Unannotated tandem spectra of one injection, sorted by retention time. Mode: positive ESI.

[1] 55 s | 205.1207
78.995, 6% | 84.959, 19% | 86.095, 100% | 89.940, 5% | 96.045, 17% | 97.073, 7% | 98.057, 7% | 98.097, 48% | 103.128, 7% | 106.993, 9% |
113.070, 30% | 114.054, 27% | 116.067, 10% | 118.943, 8% | 125.000, 6% | 125.877, 7% | 131.982, 10% | 132.104, 26% | 132.928, 6% | 138.962, 9% |
140.952, 8% | 141.067, 8% | 142.086, 28% | 160.064, 6% | 167.918, 7% | 174.989, 10% | 176.020, 7% | 187.109, 7%

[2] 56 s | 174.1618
84.959, 11% | 86.095, 10% | 87.100, 6% | 88.950, 4% | 90.902, 26% | 91.903, 4% | 108.912, 4% | 112.086, 4% | 116.073, 5% | 118.943, 7% |
129.104, 100% | 130.096, 16% | 138.951, 4% | 151.943, 6% | 153.954, 5% | 156.962, 8%

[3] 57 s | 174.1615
77.036, 5% | 84.075, 6% | 84.957, 30% | 85.955, 4% | 86.094, 10% | 87.096, 4% | 90.902, 19% | 92.900, 4% | 97.969, 4% | 102.972, 6% |
103.124, 5% | 117.934, 5% | 129.102, 100% | 130.110, 7% | 131.929, 4% | 131.949, 6% | 143.015, 6% | 144.075, 5% | 156.961, 4%

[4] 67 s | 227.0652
81.042, 6% | 82.049, 3% | 83.058, 10% | 83.087, 1% | 84.957, 2% | 93.044, 6% | 95.059, 9% | 101.061, 1% | 108.057, 2% | 109.062, 12% |
110.070, 64% | 111.054, 3% | 111.076, 3% | 121.077, 3% | 128.952, 2% | 136.051, 91% | 137.053, 7% | 138.101, 6% | 139.050, 1% | 153.961, 2% |
154.063, 12% | 156.081, 2% | 164.051, 2% | 174.991, 1% | 182.057, 13% | 182.094, 100% | 183.098, 9% | 184.101, 1%

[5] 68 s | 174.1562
84.957, 19% | 86.095, 10% | 90.903, 13% | 92.899, 9% | 98.013, 4% | 98.973, 5% | 111.080, 5% | 116.930, 4% | 127.086, 4% | 128.949, 4% |
129.102, 100% | 130.100, 5% | 130.983, 4% | 131.003, 6% | 131.933, 4% | 133.924, 5% | 135.940, 4% | 142.084, 5% | 149.942, 7% | 151.941, 5%

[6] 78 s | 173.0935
78.996, 6% | 84.080, 5% | 84.957, 33% | 86.095, 4% | 87.097, 6% | 89.938, 8% | 90.902, 24% | 92.900, 10% | 92.951, 6% | 97.969, 7% |
102.970, 10% | 116.080, 5% | 128.046, 4% | 129.102, 100% | 130.104, 9% | 130.964, 4% | 131.930, 4% | 142.053, 6% | 143.965, 6% | 156.959, 4% |
159.006, 4% | 164.026, 5% | 168.983, 4%

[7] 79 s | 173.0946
81.994, 4% | 84.935, 4% | 84.958, 26% | 86.094, 17% | 89.962, 4% | 90.020, 4% | 90.902, 30% | 90.948, 5% | 92.896, 4% | 95.086, 4% |
96.006, 5% | 97.961, 4% | 103.125, 4% | 108.913, 6% | 108.961, 4% | 112.957, 4% | 113.024, 10% | 113.940, 6% | 113.965, 4% | 116.997, 5% |
118.069, 4% | 129.102, 100% | 130.103, 7% | 133.928, 4% | 133.980, 4% | 138.957, 17% | 139.896, 4% | 156.960, 5%

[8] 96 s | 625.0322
289.944, 2% | 331.957, 2% | 351.963, 1% | 393.973, 3% | 413.979, 2% | 415.975, 2% | 455.986, 3% | 475.997, 2% | 477.991, 5% | 540.008, 14% |
541.011, 2% | 558.018, 5% | 622.028, 100% | 623.032, 17%

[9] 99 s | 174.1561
81.042, 7% | 84.958, 44% | 86.094, 12% | 87.100, 6% | 90.901, 41% | 92.901, 17% | 93.899, 6% | 97.063, 6% | 102.970, 8% | 103.053, 8% |
108.999, 8% | 115.956, 9% | 116.930, 7% | 129.103, 100% | 130.102, 7% | 130.975, 7% | 131.929, 7% | 131.953, 6% | 133.973, 6% | 135.006, 6% |
141.062, 6% | 143.931, 7% | 156.961, 7% | 157.985, 10% | 161.051, 7% | 163.029, 8% | 170.965, 7% | 172.150, 11%

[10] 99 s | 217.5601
82.028, 5% | 84.042, 100% | 84.079, 86% | 85.079, 7% | 90.050, 12% | 92.899, 5% | 95.083, 4% | 100.074, 4% | 101.068, 5% | 102.052, 6% |
110.058, 5% | 112.110, 21% | 118.066, 4% | 125.100, 5% | 127.086, 22% | 128.072, 33% | 130.048, 18% | 130.089, 4% | 134.945, 4% | 139.969, 4% |
146.069, 5% | 146.974, 6% | 156.103, 26% | 168.110, 5% | 173.094, 8% | 174.022, 4% | 186.933, 5% | 193.887, 3%

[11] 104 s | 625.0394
287.950, 1% | 289.946, 2% | 331.954, 2% | 351.961, 1% | 393.971, 4% | 413.979, 2% | 415.974, 2% | 455.990, 3% | 475.996, 3% | 477.991, 5% |
540.007, 15% | 541.010, 2% | 558.018, 5% | 622.029, 100% | 623.033, 18%

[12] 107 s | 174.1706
79.049, 4% | 84.927, 5% | 84.958, 17% | 86.094, 5% | 90.904, 25% | 92.900, 7% | 102.970, 6% | 118.940, 5% | 125.964, 4% | 129.101, 100% |
131.928, 8% | 131.952, 4% | 138.955, 7% | 140.954, 4% | 149.937, 5%

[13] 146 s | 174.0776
81.058, 7% | 82.027, 13% | 84.044, 20% | 86.078, 7% | 86.097, 19% | 88.013, 9% | 90.974, 6% | 91.054, 5% | 92.897, 9% | 98.973, 7% |
100.040, 13% | 104.132, 6% | 112.957, 8% | 112.975, 6% | 113.965, 6% | 114.094, 7% | 116.960, 5% | 128.034, 12% | 129.102, 100% | 130.110, 6% |
139.073, 5% | 139.969, 5% | 147.068, 5% | 150.015, 5% | 158.074, 8% | 160.104, 7% | 166.043, 7%

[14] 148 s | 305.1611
84.078, 14% | 100.074, 6% | 113.068, 7% | 116.070, 6% | 120.079, 5% | 143.041, 6% | 144.102, 10% | 145.014, 4% | 145.104, 6% | 170.012, 4% |
175.030, 13% | 188.020, 5% | 189.168, 8% | 191.123, 7% | 197.898, 6% | 205.067, 7% | 207.037, 5% | 217.135, 5% | 222.030, 4% | 230.863, 8% |
239.070, 7% | 240.910, 8% | 243.006, 4% | 258.161, 7% | 259.081, 5% | 264.194, 6% | 287.024, 4% | 305.160, 100%

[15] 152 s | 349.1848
84.078, 11% | 88.036, 4% | 111.044, 6% | 113.089, 6% | 115.090, 6% | 118.981, 5% | 153.092, 4% | 159.007, 4% | 176.072, 4% | 177.109, 10% |
191.113, 6% | 195.104, 4% | 198.077, 4% | 206.094, 6% | 211.771, 5% | 215.080, 8% | 223.022, 4% | 227.067, 7% | 230.046, 5% | 249.905, 5% |
276.948, 6% | 297.991, 5% | 299.918, 4% | 305.896, 5% | 310.985, 7% | 313.144, 5% | 335.164, 5% | 349.186, 100%

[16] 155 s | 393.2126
86.095, 7% | 123.982, 7% | 129.098, 6% | 150.028, 11% | 170.972, 7% | 181.996, 6% | 182.042, 7% | 201.146, 7% | 202.888, 6% | 203.109, 8% |
206.929, 7% | 209.084, 10% | 222.126, 8% | 223.091, 7% | 228.136, 8% | 231.098, 7% | 231.892, 6% | 239.000, 7% | 244.984, 8% | 247.913, 7% |
252.070, 7% | 292.903, 6% | 310.167, 6% | 312.026, 6% | 312.915, 8% | 341.901, 7% | 371.971, 7% | 393.211, 100%

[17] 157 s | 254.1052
91.052, 100% | 92.056, 7% | 93.068, 4% | 95.049, 30% | 107.049, 11% | 109.064, 8% | 118.063, 16% | 119.048, 59% | 120.052, 7% | 123.044, 55% |
132.041, 3% | 135.068, 9% | 136.076, 40% | 147.044, 12% | 148.052, 5% | 148.087, 5% | 150.978, 3% | 161.093, 3% | 161.133, 3% | 164.110, 8% |
166.869, 3% | 171.112, 3% | 180.057, 3% | 181.071, 3% | 199.123, 3% | 208.100, 47% | 226.115, 3% | 233.967, 3%

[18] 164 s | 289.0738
84.993, 7% | 134.067, 6% | 135.036, 6% | 152.071, 43% | 153.074, 12% | 160.030, 6% | 175.007, 7% | 178.051, 26% | 179.002, 17% | 180.105, 16% |
181.048, 12% | 192.005, 8% | 193.020, 15% | 199.032, 8% | 211.033, 7% | 218.015, 9% | 224.060, 7% | 224.094, 100% | 225.009, 11% | 225.097, 9% |
226.039, 7% | 236.026, 20% | 254.037, 21% | 255.030, 7% | 264.057, 14% | 280.049, 9% | 282.071, 6% | 287.150, 8%

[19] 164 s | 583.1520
80.947, 7% | 89.057, 10% | 129.102, 10% | 135.080, 7% | 152.070, 9% | 175.100, 8% | 196.061, 10% | 242.041, 8% | 267.029, 9% | 268.021, 79% |
287.953, 9% | 295.005, 9% | 295.989, 8% | 297.972, 8% | 312.901, 9% | 314.064, 100% | 315.066, 17% | 337.967, 7% | 354.698, 9% | 367.199, 8% |
379.950, 7% | 386.116, 8% | 389.102, 8% | 443.068, 8% | 453.242, 9% | 455.965, 7% | 457.091, 9% | 558.008, 12%

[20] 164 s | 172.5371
78.992, 3% | 80.989, 4% | 81.066, 4% | 84.963, 5% | 86.095, 22% | 90.903, 6% | 91.055, 4% | 103.123, 4% | 103.963, 4% | 116.071, 5% |
116.105, 4% | 116.986, 4% | 119.953, 3% | 122.018, 6% | 124.028, 4% | 129.077, 3% | 129.102, 100% | 130.006, 3% | 130.083, 4% | 130.103, 13% |
131.930, 8% | 131.993, 3% | 133.934, 7% | 137.017, 4% | 145.979, 3% | 146.918, 4% | 149.942, 4% | 167.953, 4%

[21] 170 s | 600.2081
142.089, 2% | 154.057, 2% | 190.074, 5% | 218.070, 4% | 226.041, 28% | 227.048, 5% | 232.060, 13% | 235.055, 2% | 236.085, 2% | 244.052, 38% |
245.067, 2% | 253.056, 6% | 262.063, 100% | 263.064, 18% | 264.065, 3% | 280.073, 25% | 295.099, 11% | 313.112, 28% | 314.117, 3% | 329.094, 2% |
331.121, 2% | 385.081, 2% | 387.141, 3% | 413.125, 60% | 414.133, 7% | 431.136, 62% | 432.138, 12% | 487.097, 2%

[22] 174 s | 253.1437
81.068, 3% | 91.052, 42% | 92.055, 7% | 93.067, 8% | 94.063, 3% | 103.054, 14% | 107.049, 7% | 107.071, 3% | 109.060, 4% | 118.067, 12% |
119.050, 54% | 119.085, 5% | 120.047, 4% | 121.064, 13% | 131.015, 4% | 135.068, 45% | 136.076, 100% | 137.081, 4% | 144.046, 4% | 147.083, 7% |
162.056, 32% | 163.065, 12% | 164.107, 15% | 165.056, 3% | 180.067, 3% | 208.100, 13% | 209.105, 4% | 253.144, 13%

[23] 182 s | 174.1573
84.079, 17% | 84.958, 4% | 86.094, 12% | 88.011, 7% | 90.901, 30% | 92.899, 5% | 105.933, 5% | 108.914, 5% | 111.081, 8% | 113.987, 5% |
115.007, 5% | 116.973, 4% | 119.017, 4% | 125.987, 4% | 129.066, 5% | 129.102, 100% | 131.071, 7% | 131.929, 22% | 143.050, 5% | 146.061, 5% |
158.981, 4% | 167.951, 5%

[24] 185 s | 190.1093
76.915, 2% | 85.086, 6% | 91.052, 2% | 98.058, 100% | 99.061, 8% | 100.110, 47% | 101.115, 3% | 104.055, 3% | 109.989, 2% | 114.057, 3% |
116.071, 88% | 117.069, 6% | 118.945, 2% | 121.091, 2% | 126.043, 3% | 133.014, 3% | 142.085, 2% | 144.102, 56% | 145.018, 2% | 145.109, 2% |
147.035, 3% | 154.044, 2% | 170.125, 2% | 176.024, 2% | 188.003, 3%

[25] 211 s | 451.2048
78.890, 1% | 91.009, 3% | 114.130, 1% | 154.025, 1% | 158.120, 1% | 174.052, 14% | 195.042, 1% | 202.047, 42% | 203.044, 2% | 213.086, 1% |
248.089, 100% | 249.093, 12% | 250.097, 2% | 266.100, 2% | 321.993, 1%

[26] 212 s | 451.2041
91.010, 2% | 174.052, 14% | 202.047, 41% | 203.048, 3% | 220.058, 2% | 248.025, 1% | 248.090, 100% | 249.092, 8% | 250.093, 1% | 266.101, 1% |
270.844, 1% | 294.985, 1% | 428.206, 1%

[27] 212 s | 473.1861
103.003, 3% | 123.083, 3% | 123.971, 2% | 145.100, 3% | 158.119, 6% | 174.048, 11% | 202.048, 37% | 203.052, 7% | 206.072, 4% | 213.214, 3% |
221.068, 2% | 242.069, 2% | 246.790, 3% | 248.088, 100% | 249.093, 26% | 254.052, 3% | 254.111, 3% | 260.084, 2% | 269.103, 3% | 270.983, 2% |
287.197, 2% | 300.080, 3% | 321.131, 2% | 338.161, 3% | 348.009, 2% | 355.144, 3% | 368.091, 3% | 412.016, 3%

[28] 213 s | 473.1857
112.049, 4% | 114.115, 5% | 156.085, 4% | 158.117, 3% | 174.053, 20% | 197.130, 3% | 202.048, 28% | 203.049, 5% | 219.977, 4% | 220.060, 4% |
227.097, 4% | 240.069, 4% | 243.083, 5% | 248.055, 11% | 248.089, 100% | 249.090, 5% | 258.063, 4% | 264.015, 4% | 271.116, 4% | 274.064, 4% |
282.069, 6% | 293.925, 5% | 307.972, 4% | 318.968, 4% | 404.702, 5% | 405.096, 4% | 413.047, 4% | 471.223, 4%

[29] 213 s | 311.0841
92.048, 26% | 93.053, 5% | 99.055, 3% | 108.044, 48% | 110.061, 4% | 127.051, 7% | 131.085, 2% | 140.043, 2% | 141.054, 5% | 154.063, 7% |
155.072, 7% | 156.013, 54% | 156.078, 100% | 157.018, 3% | 157.051, 5% | 157.080, 6% | 159.129, 2% | 161.010, 2% | 173.059, 8% | 175.037, 3% |
188.922, 3% | 199.047, 2% | 218.029, 4% | 230.082, 9% | 236.036, 2% | 245.106, 10% | 246.101, 2% | 311.084, 24%

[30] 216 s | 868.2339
202.049, 1% | 248.089, 16% | 249.093, 1% | 333.067, 3% | 355.047, 100% | 356.050, 15% | 357.044, 4% | 373.057, 2% | 467.168, 3%

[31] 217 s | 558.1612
119.096, 6% | 152.053, 6% | 197.132, 6% | 202.045, 7% | 205.051, 6% | 212.136, 6% | 226.125, 8% | 228.132, 5% | 248.089, 40% | 250.114, 5% |
251.099, 6% | 278.093, 8% | 281.101, 6% | 297.064, 8% | 299.086, 6% | 311.115, 5% | 331.986, 6% | 334.063, 5% | 355.047, 100% | 356.052, 15% |
357.040, 13% | 357.179, 6% | 373.055, 9% | 415.029, 5% | 467.129, 5% | 473.129, 6% | 474.237, 6% | 545.376, 5%

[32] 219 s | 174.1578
84.078, 13% | 86.094, 21% | 88.948, 4% | 89.938, 4% | 90.901, 22% | 92.899, 8% | 97.089, 5% | 99.003, 4% | 118.983, 3% | 129.102, 100% |
130.091, 6% | 134.047, 4% | 156.992, 5%

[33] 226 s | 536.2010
130.066, 1% | 181.076, 9% | 185.070, 1% | 231.113, 2% | 260.092, 12% | 261.095, 2% | 299.102, 100% | 300.105, 16% | 301.109, 2%

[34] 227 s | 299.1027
84.081, 7% | 103.055, 13% | 113.019, 9% | 120.081, 27% | 126.038, 8% | 129.055, 7% | 130.065, 93% | 131.068, 26% | 146.021, 10% | 146.059, 11% |
148.112, 7% | 159.090, 16% | 172.013, 7% | 173.136, 8% | 177.026, 7% | 181.076, 100% | 183.033, 7% | 186.073, 12% | 187.076, 7% | 188.073, 11% |
192.105, 9% | 200.040, 12% | 203.066, 9% | 222.031, 15% | 240.183, 7% | 250.072, 10% | 297.129, 8% | 299.103, 85%

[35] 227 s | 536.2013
130.066, 1% | 181.076, 8% | 182.080, 2% | 231.114, 2% | 260.091, 9% | 261.096, 3% | 299.103, 100% | 300.105, 18% | 301.111, 2%

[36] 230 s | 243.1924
77.038, 6% | 79.052, 9% | 80.945, 7% | 81.066, 28% | 83.080, 8% | 84.078, 100% | 112.077, 7% | 114.092, 9% | 116.069, 7% | 130.083, 11% |
131.089, 17% | 133.107, 9% | 135.116, 16% | 138.953, 8% | 147.112, 11% | 161.131, 17% | 169.087, 6% | 173.098, 6% | 175.144, 10% | 177.044, 11% |
178.044, 9% | 180.945, 8% | 183.041, 8% | 185.989, 10% | 196.125, 8% | 203.145, 8% | 204.888, 9% | 217.168, 9%

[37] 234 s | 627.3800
115.081, 7% | 136.076, 7% | 147.081, 8% | 175.033, 14% | 175.120, 14% | 199.146, 8% | 201.025, 9% | 236.985, 7% | 241.029, 9% | 318.130, 16% |
327.127, 9% | 333.007, 8% | 393.922, 7% | 412.982, 9% | 452.371, 7% | 496.359, 10% | 509.327, 8% | 510.580, 9% | 532.396, 7% | 542.007, 13% |
567.303, 36% | 569.333, 10% | 589.775, 8% | 622.031, 7% | 623.030, 8% | 624.034, 70% | 625.038, 28% | 627.378, 100%

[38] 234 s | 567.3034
97.010, 6% | 120.080, 6% | 124.079, 5% | 163.073, 6% | 181.078, 6% | 220.131, 5% | 239.017, 5% | 240.111, 10% | 261.080, 6% | 295.198, 6% |
295.239, 5% | 298.696, 5% | 318.045, 6% | 321.084, 5% | 336.000, 5% | 342.909, 6% | 367.176, 6% | 429.231, 7% | 437.251, 7% | 443.077, 5% |
487.294, 9% | 517.293, 6% | 547.264, 6% | 549.291, 7% | 552.348, 12% | 555.850, 6% | 565.396, 30% | 567.302, 100%

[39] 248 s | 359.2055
97.065, 6% | 130.086, 6% | 135.118, 4% | 145.095, 7% | 147.113, 6% | 156.070, 7% | 159.113, 5% | 169.097, 5% | 174.024, 7% | 175.149, 6% |
177.089, 100% | 178.092, 19% | 191.098, 6% | 207.099, 26% | 253.145, 17% | 260.091, 7% | 274.978, 7% | 280.178, 7% | 339.290, 4%

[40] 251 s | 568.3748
107.082, 2% | 179.093, 8% | 180.092, 2% | 365.283, 2% | 414.741, 2% | 469.331, 3% | 493.348, 2% | 494.340, 2% | 495.318, 2% | 509.299, 2% |
511.353, 8% | 512.351, 3% | 527.320, 5% | 529.365, 5% | 531.391, 2% | 544.386, 2% | 545.323, 2% | 548.403, 2% | 549.401, 100% | 549.980, 2% |
550.403, 31% | 551.413, 9% | 553.371, 20% | 554.357, 13% | 555.359, 2% | 557.352, 2% | 559.358, 2% | 568.379, 4%

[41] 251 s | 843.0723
418.866, 1% | 425.263, 1% | 496.355, 1% | 549.100, 1% | 549.164, 1% | 549.401, 100% | 549.520, 1% | 549.667, 1% | 550.228, 1% | 550.404, 44% |
551.405, 6% | 552.405, 2% | 553.415, 1% | 571.386, 20% | 572.382, 3% | 573.388, 1% | 577.803, 1% | 593.368, 3% | 594.369, 2% | 658.245, 1% |
802.585, 1% | 825.801, 1% | 830.374, 1%

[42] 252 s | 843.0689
187.109, 3% | 204.088, 2% | 210.182, 2% | 223.096, 2% | 226.118, 2% | 325.053, 3% | 381.081, 2% | 385.296, 2% | 436.091, 2% | 494.720, 3% |
530.375, 4% | 531.369, 2% | 545.168, 2% | 549.400, 100% | 550.406, 45% | 551.347, 2% | 551.407, 6% | 561.268, 2% | 571.385, 48% | 572.386, 9% |
574.321, 2% | 587.307, 2% | 594.367, 6% | 596.815, 2% | 687.332, 2% | 735.202, 2% | 750.256, 2% | 831.500, 2%

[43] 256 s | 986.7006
302.145, 2% | 471.363, 10% | 472.348, 3% | 489.282, 3% | 489.370, 51% | 490.375, 10% | 491.371, 6% | 507.323, 2% | 507.381, 100% | 508.388, 34% |
509.383, 4% | 529.359, 4% | 530.363, 2% | 550.412, 2% | 551.346, 4% | 552.333, 2% | 552.369, 2% | 571.386, 3% | 606.241, 2% | 685.212, 2% |
721.771, 2% | 745.400, 2% | 782.950, 2% | 821.196, 2% | 822.931, 2% | 848.487, 2% | 922.110, 2% | 950.226, 2%

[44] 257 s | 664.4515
84.077, 18% | 129.101, 18% | 147.113, 23% | 227.142, 21% | 272.165, 11% | 290.174, 26% | 339.269, 24% | 340.272, 8% | 485.376, 39% | 486.372, 14% |
489.365, 9% | 503.383, 29% | 522.402, 11% | 536.298, 10% | 537.397, 12% | 565.365, 22% | 566.378, 13% | 604.282, 9% | 606.399, 9% | 611.412, 13% |
627.269, 12% | 628.424, 36% | 629.440, 37% | 630.433, 12% | 646.441, 100% | 647.451, 26% | 650.331, 9% | 664.451, 84%

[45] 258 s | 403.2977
84.079, 100% | 85.063, 7% | 93.071, 5% | 117.068, 5% | 129.079, 4% | 129.104, 9% | 130.086, 33% | 131.088, 12% | 135.120, 7% | 145.103, 6% |
147.114, 29% | 163.113, 7% | 175.115, 6% | 177.128, 7% | 199.149, 4% | 213.163, 6% | 215.146, 4% | 215.182, 14% | 229.162, 10% | 239.187, 16% |
240.192, 5% | 241.195, 6% | 257.189, 28% | 258.200, 6% | 262.166, 5% | 282.134, 4% | 340.266, 4% | 403.299, 11%

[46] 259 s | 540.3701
84.079, 13% | 130.085, 13% | 147.116, 8% | 170.095, 27% | 201.163, 5% | 339.275, 6% | 422.342, 5% | 440.304, 4% | 440.356, 7% | 441.356, 4% |
482.363, 10% | 485.376, 70% | 486.376, 19% | 487.381, 5% | 498.358, 36% | 499.365, 7% | 503.386, 100% | 504.387, 31% | 508.359, 6% | 521.394, 49% |
522.399, 19% | 523.325, 6% | 523.407, 6% | 525.369, 10% | 526.355, 53% | 527.370, 13% | 530.358, 5% | 537.345, 5%

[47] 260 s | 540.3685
84.078, 19% | 110.070, 11% | 130.086, 5% | 152.061, 4% | 170.094, 50% | 215.141, 4% | 227.180, 4% | 295.163, 4% | 337.255, 5% | 339.280, 8% |
422.347, 7% | 458.333, 5% | 459.932, 4% | 466.349, 5% | 482.355, 6% | 484.305, 8% | 485.375, 33% | 486.377, 18% | 498.357, 29% | 502.314, 5% |
503.385, 52% | 504.387, 29% | 508.354, 21% | 521.395, 64% | 522.403, 7% | 525.368, 8% | 526.362, 100% | 527.367, 10%

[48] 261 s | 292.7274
79.055, 8% | 81.068, 8% | 83.085, 8% | 84.079, 50% | 95.083, 15% | 100.075, 100% | 105.068, 9% | 109.099, 9% | 132.093, 9% | 133.101, 21% |
135.117, 12% | 147.114, 28% | 149.131, 11% | 152.074, 7% | 161.134, 35% | 175.151, 13% | 177.129, 19% | 184.129, 10% | 189.127, 8% | 191.144, 9% |
197.133, 7% | 206.158, 9% | 213.168, 9% | 225.171, 8% | 227.183, 8% | 229.154, 41% | 241.178, 8% | 257.199, 7%

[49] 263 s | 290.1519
81.068, 26% | 83.083, 37% | 84.079, 31% | 93.068, 27% | 95.085, 32% | 105.979, 32% | 107.084, 45% | 119.086, 25% | 120.011, 100% | 120.993, 18% |
121.104, 23% | 122.027, 33% | 133.101, 31% | 135.115, 29% | 147.116, 31% | 151.983, 16% | 159.119, 27% | 161.133, 78% | 173.132, 21% | 175.113, 23% |
175.151, 20% | 177.129, 29% | 183.116, 15% | 191.145, 16% | 213.163, 17% | 229.157, 15% | 230.144, 45% | 241.030, 14%

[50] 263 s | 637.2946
91.052, 4% | 110.069, 4% | 141.993, 3% | 161.134, 2% | 259.084, 3% | 263.018, 18% | 264.015, 2% | 378.291, 2% | 440.317, 2% | 466.291, 3% |
467.331, 3% | 484.303, 9% | 485.298, 2% | 485.358, 2% | 495.365, 3% | 498.259, 2% | 516.272, 5% | 518.288, 7% | 549.404, 2% | 550.262, 3% |
580.294, 3% | 593.351, 2% | 597.289, 2% | 599.294, 2% | 619.279, 5% | 620.293, 4% | 634.386, 2% | 637.294, 100%

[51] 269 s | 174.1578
80.990, 5% | 85.082, 5% | 86.092, 24% | 90.904, 16% | 90.974, 5% | 92.900, 8% | 93.900, 8% | 111.009, 6% | 129.102, 100% | 129.157, 7% |
130.100, 5% | 130.875, 5% | 131.932, 6% | 132.009, 8% | 146.933, 7%

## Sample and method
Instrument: maXis
Material: synthetic conjugated bile acid mixture (bile acids CA, CDCA, DCA, HDCA, UDCA, muricholic acids with amino acids)
Run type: standard
Method: maXis Q-ToF LC-MS/MS
Project: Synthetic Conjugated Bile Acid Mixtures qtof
